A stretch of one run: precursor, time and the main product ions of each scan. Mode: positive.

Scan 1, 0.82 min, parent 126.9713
55.934 100
57.934 25
96.960 41

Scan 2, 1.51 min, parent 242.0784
242.080 87
242.098 100
242.170 1
242.208 6

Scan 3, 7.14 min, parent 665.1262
337.069 90
351.048 100
665.128 62

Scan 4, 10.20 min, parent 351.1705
120.081 21
134.097 100
162.091 13

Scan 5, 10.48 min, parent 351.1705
120.081 18
134.096 100
162.091 10

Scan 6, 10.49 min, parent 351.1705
120.081 18
134.097 100
162.091 12

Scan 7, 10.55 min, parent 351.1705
120.081 16
134.096 100
162.091 12

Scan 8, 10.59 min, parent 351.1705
120.081 17
134.097 100
162.091 11

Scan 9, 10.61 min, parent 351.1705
120.080 18
134.096 100
162.091 12

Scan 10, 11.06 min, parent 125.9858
40.969 100

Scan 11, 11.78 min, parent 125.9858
40.968 100

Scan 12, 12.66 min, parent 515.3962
350.258 100
350.760 27
515.397 30

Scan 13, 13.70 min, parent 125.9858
42.034 100
55.017 70
58.932 80
82.063 79

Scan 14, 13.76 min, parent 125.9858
43.037 100
43.063 4
57.940 22
78.032 65

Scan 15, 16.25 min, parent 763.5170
59.060 30
60.044 16
101.070 100
101.122 2

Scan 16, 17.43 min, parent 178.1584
74.059 14
178.159 100

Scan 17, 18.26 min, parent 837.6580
235.135 2
372.380 2
432.186 3
835.770 1
837.659 100

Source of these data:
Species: Aspergillus section Flavi
Instrument: Agilent Quadrupole Time-of-Flight LC/MS
Preparation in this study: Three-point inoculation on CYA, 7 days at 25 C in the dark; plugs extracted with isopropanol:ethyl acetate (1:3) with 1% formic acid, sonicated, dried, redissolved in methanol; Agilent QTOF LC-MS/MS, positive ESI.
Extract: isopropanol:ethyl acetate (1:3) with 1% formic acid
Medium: Czapek yeast agar (CYA)
Material: agar culture plugs
Time: 7 days
Data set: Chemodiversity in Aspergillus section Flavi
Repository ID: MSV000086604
